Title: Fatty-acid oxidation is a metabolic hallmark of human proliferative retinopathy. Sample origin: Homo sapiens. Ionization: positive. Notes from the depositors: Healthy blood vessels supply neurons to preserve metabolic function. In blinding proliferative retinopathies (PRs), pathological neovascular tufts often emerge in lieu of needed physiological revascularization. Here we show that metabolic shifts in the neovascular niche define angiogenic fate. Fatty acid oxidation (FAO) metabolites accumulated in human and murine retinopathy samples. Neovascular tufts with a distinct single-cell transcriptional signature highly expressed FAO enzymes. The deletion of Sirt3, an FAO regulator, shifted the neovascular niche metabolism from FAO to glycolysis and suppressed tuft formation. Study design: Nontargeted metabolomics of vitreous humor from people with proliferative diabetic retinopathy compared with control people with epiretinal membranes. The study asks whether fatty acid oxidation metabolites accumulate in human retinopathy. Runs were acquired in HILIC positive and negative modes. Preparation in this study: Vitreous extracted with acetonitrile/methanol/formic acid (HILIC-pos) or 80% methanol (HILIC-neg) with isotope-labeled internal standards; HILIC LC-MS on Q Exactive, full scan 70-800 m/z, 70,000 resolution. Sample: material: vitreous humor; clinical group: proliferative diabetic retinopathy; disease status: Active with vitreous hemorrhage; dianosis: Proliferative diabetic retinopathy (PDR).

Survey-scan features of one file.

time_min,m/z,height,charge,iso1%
8.18,496.137,3.2e5,1,23
8.18,157.097,1.7e5,-,-
8.18,254.136,1.4e5,-,-
8.19,328.086,3.8e5,-,-
8.19,117.067,2.3e5,-,-
8.19,465.131,1.6e5,-,-
8.19,396.073,1.4e5,-,-
8.19,122.063,1.4e5,-,-
8.20,297.080,2.4e5,-,-
8.20,176.008,2.3e5,-,-
8.20,142.948,1.3e5,-,-
8.21,296.009,1.9e5,-,-
8.21,138.052,1.4e5,-,-
8.21,77.073,1.2e5,-,-
8.23,124.087,4.8e5,-,-
8.24,250.178,1.9e5,-,-
8.25,217.129,6.7e5,1,9
8.25,239.111,2.7e5,-,-
8.25,143.118,1.3e5,-,-
8.25,255.085,1.2e5,-,-
8.26,158.964,1.4e5,-,-
8.27,290.160,1.0e6,1,12
8.27,217.107,6.7e5,-,-
8.27,268.052,5.2e5,1,10
8.27,252.078,2.9e5,1,13
8.27,302.160,1.8e5,1,16
8.28,230.096,4.7e5,1,8
8.28,164.930,2.0e5,-,-
8.29,226.951,3.6e5,-,-
8.30,90.977,1.9e5,-,-
8.31,132.077,1.4e6,-,-
8.32,152.022,1.8e5,-,-
8.33,202.119,7.6e5,-,-
8.33,217.107,6.1e5,-,-
8.34,114.091,7.8e5,-,-
8.34,118.065,7.1e5,-,-
8.34,142.086,1.7e5,-,-
8.34,165.114,1.2e5,-,-
8.35,141.000,8.6e5,-,-
8.35,248.164,4.4e5,1,16
8.35,247.171,1.9e5,-,-
8.35,214.084,1.4e5,-,-
8.35,247.175,1.1e5,-,-
8.35,125.090,3.9e5,-,-
8.36,276.181,2.9e5,1,17
8.36,329.092,2.8e5,-,-
8.36,247.173,1.4e5,-,-
8.37,176.041,1.2e6,1,4
8.37,114.091,7.7e5,-,-
8.37,192.014,2.0e5,-,-
8.37,177.075,1.2e5,-,-
8.38,114.066,1.5e6,-,-
8.38,307.110,8.8e5,1,10
8.38,416.198,5.4e5,1,9
8.38,504.188,1.4e5,-,-
8.38,547.267,1.3e5,-,-
8.38,115.050,1.2e5,-,-
8.39,351.136,4.4e5,-,-
8.39,206.140,3.1e5,-,-
8.39,438.180,2.8e5,-,-
8.39,230.139,2.2e5,-,-
8.39,115.087,1.5e5,-,-
8.39,373.118,1.4e5,-,-
8.39,131.343,1.3e5,-,-
8.40,113.071,3.3e5,-,-
8.40,155.056,2.6e5,-,-
8.40,482.206,1.9e5,-,-
8.40,341.048,1.6e5,-,-
8.41,220.067,9.5e5,1,7
8.41,152.022,8.5e5,1,4
8.41,214.059,2.8e5,-,-
8.41,137.045,1.3e5,-,-
8.42,236.041,1.5e5,-,-
8.42,329.154,1.1e5,-,-
8.42,139.988,1.2e6,-,-
8.42,286.128,5.4e5,1,19
8.42,105.104,3.3e5,-,-
8.42,240.102,1.8e5,-,-
8.42,88.039,1.7e5,-,-
8.43,152.038,2.4e5,-,-
8.43,73.065,1.4e5,-,-
8.44,313.148,1.9e5,-,-
8.44,291.166,1.5e5,-,-
8.45,276.144,8.5e5,1,14
8.45,240.121,1.6e5,-,-
8.46,143.959,1.2e6,-,-
8.46,189.123,2.8e5,1,6
8.47,199.056,3.8e5,1,11
8.47,159.065,2.0e5,-,-
8.47,306.895,1.3e5,-,-
8.48,341.168,7.1e5,1,18
8.48,247.093,1.2e5,-,-
8.49,125.986,6.2e5,-,-
8.49,175.108,9.0e5,1,7
8.49,166.086,1.2e5,-,-
8.50,235.169,1.1e5,-,-
8.51,140.962,5.7e5,-,-
8.51,168.113,1.5e5,-,-
8.52,114.091,7.7e5,-,-
8.52,114.956,2.2e5,-,-
8.52,90.977,1.4e5,-,-
8.53,217.107,7.6e5,-,-
8.53,276.119,6.4e5,1,10
8.53,74.060,3.4e5,-,-
8.54,99.512,2.3e5,-,-
8.54,112.018,2.2e5,-,-
8.54,115.964,2.0e5,-,-
8.54,147.952,1.4e5,-,-
8.55,198.087,1.2e6,1,9
8.55,181.988,6.6e5,-,-
8.55,83.060,5.8e5,1,5
8.55,141.983,1.3e6,1,3
8.55,111.020,5.9e5,-,-
8.55,161.038,5.7e5,1,6
8.55,226.012,4.4e5,1,9
8.55,188.978,3.1e5,-,-
8.55,125.972,2.7e5,-,-
8.55,182.022,1.9e5,-,-
8.55,180.102,1.3e5,-,-
8.56,104.071,1.2e6,-,-
8.56,145.954,8.5e5,1,3
8.56,118.086,4.8e5,-,-
8.56,163.965,2.1e5,-,-
8.56,181.014,1.8e5,-,-
8.57,161.969,6.1e5,-,-
8.57,116.972,1.9e5,-,-
8.57,264.119,1.2e5,-,-
8.58,140.991,1.2e5,-,-
8.58,127.968,1.1e5,-,-
8.59,214.095,1.5e5,-,-
8.59,214.084,1.3e5,-,-
8.60,125.986,6.5e5,-,-
8.60,153.033,3.6e5,-,-
8.61,128.019,1.3e6,-,-
8.61,118.065,7.5e5,-,-
8.62,144.982,1.2e6,1,5
8.62,141.000,8.9e5,-,-
8.62,206.140,6.0e5,1,10
8.62,94.545,1.8e5,-,-
8.63,307.122,1.1e5,-,-
8.64,114.091,7.7e5,-,-
8.64,257.939,3.2e5,1,11
8.64,298.966,2.1e5,-,-
8.65,82.014,1.3e6,1,3
8.65,95.044,6.0e5,-,-
8.65,277.073,1.5e5,-,-
8.66,94.547,5.0e5,-,-
8.66,291.977,3.3e5,1,23
8.66,164.067,2.8e5,1,14
8.66,193.063,2.6e5,-,-
8.66,268.961,2.4e5,1,24
8.66,73.532,1.5e5,-,-
8.66,423.955,1.4e5,-,-
8.66,151.246,1.2e5,-,-
8.67,223.989,1.8e6,1,4
8.67,243.000,8.4e5,1,10
8.67,83.536,4.5e5,-,-
8.67,224.990,4.2e5,1,11
8.67,83.037,4.1e5,-,-
8.67,146.030,3.3e5,1,15
8.67,255.091,3.2e5,-,-
8.67,141.051,2.9e5,-,-
8.67,309.975,2.8e5,-,-
8.67,170.047,2.6e5,1,7
8.67,83.039,2.1e5,-,-
8.67,268.948,2.0e5,-,-
8.67,83.015,2.0e5,-,-
8.67,200.973,1.9e5,1,21
8.67,91.542,1.7e5,-,-
8.67,218.984,1.6e5,-,-
8.67,355.980,1.6e5,1,37
8.67,165.114,1.4e5,-,-
8.67,311.972,1.3e5,-,-
8.67,268.014,1.3e5,-,-
8.67,323.091,1.3e5,-,-
8.67,310.975,1.3e5,-,-
8.67,240.953,1.3e5,-,-
8.68,129.020,1.6e6,1,7
8.68,82.014,1.3e6,1,3
8.68,94.545,6.9e5,-,-
8.68,262.129,4.1e5,-,-
8.68,114.558,2.5e5,-,-
8.68,100.024,2.4e5,-,-
8.68,286.958,2.3e5,1,31
8.68,337.969,1.6e5,-,-
8.69,130.086,1.7e6,-,-
8.69,141.000,9.1e5,-,-
8.69,144.102,1.3e6,1,7
8.69,83.060,8.0e5,1,5
8.69,163.123,5.6e5,1,11
8.69,262.165,3.3e5,1,14
8.69,197.041,1.4e5,-,-
8.70,205.086,1.1e5,-,-
8.71,146.092,6.5e5,1,5
8.72,245.161,1.6e5,-,-
8.73,141.000,8.6e5,-,-
8.73,149.023,7.5e5,-,-
8.73,166.053,2.2e5,-,-
8.73,84.081,1.6e5,-,-
8.73,214.094,1.1e5,-,-
